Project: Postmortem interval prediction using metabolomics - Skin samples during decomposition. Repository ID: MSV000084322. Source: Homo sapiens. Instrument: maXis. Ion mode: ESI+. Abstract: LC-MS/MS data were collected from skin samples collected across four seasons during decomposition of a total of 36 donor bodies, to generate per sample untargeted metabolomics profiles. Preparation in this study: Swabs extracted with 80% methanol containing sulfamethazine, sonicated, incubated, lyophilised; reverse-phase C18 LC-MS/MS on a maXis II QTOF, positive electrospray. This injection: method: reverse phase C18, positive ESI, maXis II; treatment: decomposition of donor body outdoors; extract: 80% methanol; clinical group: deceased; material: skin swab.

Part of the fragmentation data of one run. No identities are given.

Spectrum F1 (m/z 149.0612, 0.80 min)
149.0613 100
105.0295 17

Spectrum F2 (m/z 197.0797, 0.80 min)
197.0775 100
165.0560 17
178.0818 14
176.9804 11

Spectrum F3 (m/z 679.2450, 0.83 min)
365.1393 100
337.1003 47
366.1341 15
338.1127 7
366.0837 4
367.1175 3
365.0253 3
513.1573 3
573.8835 3
336.9901 2
324.8524 2
656.0634 2
336.8464 2
560.8358 2
365.2434 2
337.0360 2

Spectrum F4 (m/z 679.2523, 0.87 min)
365.1393 100
337.1061 53
366.1356 28
338.1086 9
337.0211 4
365.0155 3
284.9872 3
253.7831 3
366.0921 3
353.1832 3
368.1400 2
339.1005 2
364.7631 2
522.1368 2
181.0108 2
334.9697 2

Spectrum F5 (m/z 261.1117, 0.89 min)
165.0847 100
203.0306 88
241.0405 80
231.0801 54
221.9744 51
178.1156 46
191.0463 28

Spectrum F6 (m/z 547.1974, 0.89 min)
337.1046 100
338.1061 20
233.0823 17
339.0955 5
296.0447 4
336.9951 3
265.0118 3
526.1790 3
432.0023 2
183.1082 2
157.0823 2
386.0997 2
341.9272 2

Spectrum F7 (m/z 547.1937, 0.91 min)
337.1060 100
338.1055 17
233.0844 15
337.0313 7
339.0997 4
149.0586 4
261.1046 3
343.0987 3
413.2372 3
365.1066 3
455.3069 3
413.1548 3
319.9406 2
439.1047 2
335.1740 2

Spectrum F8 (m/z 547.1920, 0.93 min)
337.1036 100
233.0800 28
338.1045 16
234.0697 5
337.0281 5
243.0526 4
338.0574 4
415.1976 3
319.1929 3
233.0450 3
349.0465 3
401.1026 3
282.8495 3
337.0033 3
205.1098 2
373.1865 2
401.1615 2
291.9519 2
338.1513 2
401.2823 2
434.0317 2
340.4031 2
337.9885 2
321.9371 2

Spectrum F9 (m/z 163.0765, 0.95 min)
163.0793 100
105.0286 27
99.0554 13
145.0888 11

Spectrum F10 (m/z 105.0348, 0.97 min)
105.0347 100
105.0687 14

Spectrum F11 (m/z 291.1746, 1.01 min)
157.0858 100
158.0834 19
235.0946 16
157.0397 14
289.2728 12
195.1083 12
289.0421 12
256.2435 11
289.1765 10
178.7833 10
232.1256 10
289.1245 10
110.9731 7
259.0425 7

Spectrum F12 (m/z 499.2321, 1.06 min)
365.1373 100
366.1374 30
337.1019 20
458.0988 11
372.2196 10
338.1204 10
291.1938 9
343.0048 9
259.7746 9
175.9919 8
321.8930 8
342.9353 8
251.0873 8
263.0447 8
261.1207 7
338.0940 6
365.0741 6
417.2405 6
453.2950 6
340.2167 6
367.1357 6
497.1449 6
213.1441 5
287.1720 5
455.2833 4
289.0407 4
383.1492 4
362.3378 3

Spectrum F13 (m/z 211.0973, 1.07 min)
149.0548 100
105.0334 48
149.0266 26
162.0185 18
150.0628 17
168.9329 17
195.1210 16
99.0358 13

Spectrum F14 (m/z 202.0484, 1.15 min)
202.0497 100
177.9584 22
183.0739 20
169.0845 19
151.0704 18
184.0992 5

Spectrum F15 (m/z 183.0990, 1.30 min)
183.0968 100
95.0526 15
167.1367 12
141.9330 12
125.0518 11
177.9739 11
159.9599 9

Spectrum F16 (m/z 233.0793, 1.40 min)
158.2060 100
125.0628 67
227.9574 64

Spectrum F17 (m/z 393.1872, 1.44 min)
233.0802 100
183.0978 27
234.0843 21
297.1124 9
232.9928 8
347.0576 8
377.1512 8
231.7921 7
377.3084 7
253.0397 7
167.0453 6
209.0760 6
231.0854 5
327.1678 5
347.1776 5
193.0478 5

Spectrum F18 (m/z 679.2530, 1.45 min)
365.1357 100
337.1021 40
338.1050 13
366.1342 12
365.0638 7
339.0989 4
337.0071 3
365.0176 3
488.9263 3
508.8990 3
313.0581 2
507.1480 2
367.1530 2
163.0763 2
332.7157 2

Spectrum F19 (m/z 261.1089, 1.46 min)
261.1127 100
143.1074 14
125.0895 9
259.1005 9
191.0703 8
199.0591 7
170.9709 6
242.1512 6
217.0657 2

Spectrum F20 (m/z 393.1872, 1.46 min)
233.0802 100
183.0998 16
233.0205 11
303.0896 7
105.0734 7
235.1358 6
235.0964 6
329.0282 5
234.0818 5
235.0636 5
347.2003 5
279.1634 4
359.1106 4
265.2527 3
148.9733 3
230.0326 3
234.0120 3
338.1087 2

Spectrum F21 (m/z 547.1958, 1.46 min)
337.1060 100
233.0814 20
338.0924 16
209.0521 8
373.1153 7
389.0967 7
335.1155 6
233.0528 5
544.0676 5
217.0980 4
501.2468 4
199.0564 4
350.1696 4
366.1062 4
430.0186 4
345.1467 4
365.1459 4
407.0639 4
187.0742 3
368.1495 3
363.8435 3
528.1920 3
419.0921 3
336.9771 3
345.0850 3
339.0996 3
341.6892 2
482.2621 2

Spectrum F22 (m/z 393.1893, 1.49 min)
233.0777 100
183.0976 29
234.0824 22
209.0825 14
149.0245 11
347.0849 10
231.0666 10
232.9980 10
161.0478 10
391.3144 10
233.0228 8
237.0544 8
206.0945 8
235.0328 7
262.1031 6
281.9024 3
280.1617 2
262.2689 2

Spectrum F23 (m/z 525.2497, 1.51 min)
365.1372 100
337.1052 24
366.1339 12
285.0678 11
250.9280 8
477.0355 6
417.0623 5
213.0995 5
263.0665 5
338.0884 5
407.0786 5
357.0316 4
250.9039 4
338.1138 4
291.1289 3
287.0617 3
93.9753 2
342.4103 2

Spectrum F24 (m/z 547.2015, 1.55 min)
337.1061 100
338.1079 28
233.0808 18
339.0945 6
339.1183 5
387.0474 4
338.0370 4
160.9956 4
273.0272 4
112.9949 3
203.0236 3
268.1078 3
399.1229 3
353.1751 3
407.0331 3
408.0408 3
527.2426 2
94.0148 2
389.1401 2
330.0629 2
297.1804 2
336.9682 2
371.1737 2
234.0883 2
313.0353 2
336.3926 2

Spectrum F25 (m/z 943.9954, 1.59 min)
943.9999 100
337.1054 13
810.9532 13
201.0129 12
360.9977 10
602.9924 9
631.9321 9
742.2079 9
599.8986 7
197.0842 7
549.1134 6
602.9036 6
517.1329 5
940.9546 5
397.0300 5
692.9438 4
407.9386 3
622.2176 3

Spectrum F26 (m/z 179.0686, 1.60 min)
179.0676 100
163.0566 49
83.0775 39
143.1102 34
109.0376 28

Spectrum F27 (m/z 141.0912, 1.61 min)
97.0655 100
125.0984 33
109.0340 21
130.9686 19
98.0716 18
113.1013 13
112.9653 13
123.0808 12

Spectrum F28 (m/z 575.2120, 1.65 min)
365.1428 100
261.1079 53
337.1045 53
365.0799 21
366.1251 20
173.0592 17
405.1520 17
205.0915 17
338.1241 16
385.1594 15
401.1430 15
338.0920 14
366.1638 14
183.1094 14
257.0462 12
262.1073 12
339.0998 12
516.9993 12
264.9700 12
514.1035 11
183.0911 11
337.0506 10
573.1695 10
181.0935 10
417.2098 10
278.0754 10
415.0242 9
473.9382 9

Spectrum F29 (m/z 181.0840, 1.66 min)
181.0826 100
99.0855 2
122.0677 2
155.0151 2
158.9548 2
121.1019 2
125.9376 2
165.0555 2
163.1238 2
135.0739 1
149.0292 1

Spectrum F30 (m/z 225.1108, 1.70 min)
225.1126 100
123.1186 35
207.1282 21
137.9704 17
169.0155 16
207.0884 14
216.0276 14
181.0496 12

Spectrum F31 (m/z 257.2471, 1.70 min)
239.1479 100
89.0633 66
238.2281 52
163.0692 51
133.0670 48
81.0312 43
239.0403 43
221.0093 39
195.1077 37
219.2135 37
94.0758 33
233.0647 32
220.2209 32
197.0078 29
199.0757 28
240.1062 24
231.0528 23
239.0833 20

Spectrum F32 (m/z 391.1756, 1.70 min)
233.0809 100
329.1980 15
257.0623 14
235.1391 14
268.0625 13
105.0370 12
197.0096 12
234.0853 10
181.0905 10
346.1250 10
389.1012 10
373.0586 10
183.0947 8
389.2351 8
141.0880 8
250.9302 8
282.0124 5
364.0737 4
346.1847 4

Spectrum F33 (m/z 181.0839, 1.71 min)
181.0837 100
135.0449 2
121.1034 2
141.9490 1
159.9498 1

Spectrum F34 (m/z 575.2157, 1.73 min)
365.1366 100
337.1055 59
366.1391 37
261.1100 30
337.0741 28
262.1168 13
339.2156 11
366.0899 10
239.0350 10
357.0143 10
175.1061 9
407.0714 9
415.2013 9
337.0376 8
337.1804 8
233.0736 8
338.0938 8
161.9834 8
337.2247 7
413.2443 7
233.0499 7
365.2302 7
429.1362 7
265.0577 7
265.1314 7
367.1243 7
421.1311 6
540.0464 6

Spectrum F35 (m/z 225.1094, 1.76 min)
225.1112 100
155.0672 31
221.0590 18
200.9276 18
197.0500 17
207.1440 16
151.0385 16
159.9634 15
179.0299 14
209.0685 12

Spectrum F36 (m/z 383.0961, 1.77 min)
383.0961 100
331.2250 24
381.1311 21
183.0972 16
229.0760 15
367.0933 12
225.1090 11
132.9818 11
181.0914 11
192.0467 11
195.0591 10
223.0966 10
331.1919 10
381.2591 10
249.0377 9
339.1254 9
187.0261 9
351.9711 9
231.0204 8
349.1532 8
367.9219 8
247.0853 8
225.0637 7
247.0352 7
336.3668 6
246.0648 5

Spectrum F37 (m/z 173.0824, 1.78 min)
155.1106 100
109.0553 90
154.0746 84
126.0635 68
150.0127 68
110.1036 59
149.9230 59
84.9574 53
127.0686 51

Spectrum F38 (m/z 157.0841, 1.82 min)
116.9801 100
141.0560 92
123.0577 53

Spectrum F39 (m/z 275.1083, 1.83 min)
91.0348 100
257.1026 81
197.0108 73
273.0832 70
239.0774 64
247.0817 58
221.0868 52
235.0537 49
259.1106 49
235.0932 44
203.1327 36
149.0788 27

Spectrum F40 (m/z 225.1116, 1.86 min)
169.1292 100
159.9610 81
105.0323 61
181.0087 28
219.0527 27

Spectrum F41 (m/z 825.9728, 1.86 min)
825.9741 100
263.8973 27
237.9663 27
175.9719 26
312.9778 21
325.9478 21
470.7876 20
724.5548 19
565.9365 19
193.0303 19
711.8358 19
338.1083 17
583.9088 17
603.0488 17
802.9450 16
245.8340 15
695.9128 15
457.1944 15
245.8849 15
265.9059 14
275.0029 14
579.9285 14
449.9051 13
465.9625 13
470.8282 13
635.2932 13
456.8561 12
553.0866 12

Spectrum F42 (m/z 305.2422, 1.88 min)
136.0843 100
305.2390 85
127.0778 67
247.0899 61
258.0329 51
285.0875 50
240.0460 49
229.0540 46
283.0849 46
195.0588 45
270.1206 34
303.2241 22

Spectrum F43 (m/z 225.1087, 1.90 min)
225.1113 100
179.9876 10
182.9885 9
213.9859 9
123.0774 5
208.1330 5

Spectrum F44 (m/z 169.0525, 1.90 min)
169.0520 100
141.0529 27
166.0379 27
105.0362 25
85.0266 22
155.9694 9
139.0549 7
150.0120 5

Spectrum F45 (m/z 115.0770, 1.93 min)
115.0749 100
108.9507 13

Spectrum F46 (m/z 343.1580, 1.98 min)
163.0746 100
105.0353 20
163.0448 13
164.0714 6
217.0335 5
95.0893 5
165.0804 4
199.0914 4
303.0277 4
239.0074 4
183.1042 3
105.0136 3
326.0201 3
150.1979 3
296.0107 3
163.0154 3
258.1126 3
282.2778 3
247.2266 2

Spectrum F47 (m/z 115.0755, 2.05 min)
115.0780 100
108.9641 14

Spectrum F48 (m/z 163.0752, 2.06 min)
163.0757 100
147.1069 13

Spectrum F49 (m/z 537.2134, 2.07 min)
337.1070 100
338.1006 16
303.0763 16
337.0311 9
365.1242 8
223.0905 7
225.1250 5
436.1279 5
118.0887 5
236.0508 4
205.9600 4
139.0440 3
304.0891 3
337.0006 3
339.1302 3
501.4569 3
337.2159 3
434.9806 3
169.0419 3
257.1457 3
339.0518 3
367.0961 3
203.9715 3
499.1363 3
196.0607 3
299.0399 3
435.1368 3
240.1241 3

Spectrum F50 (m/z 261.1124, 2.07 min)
159.1127 100
175.0999 80
98.9711 57
121.0589 54
87.0444 47
233.0769 46
247.0877 35
223.0247 18

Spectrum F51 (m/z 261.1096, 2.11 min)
201.0445 100
161.0586 90
109.0614 74
153.0753 73
245.0554 73
251.0314 67
242.1271 59
173.0986 58
217.0432 58
204.1371 56
180.9897 55
237.0180 55
199.1064 51
244.1639 47
245.1288 19
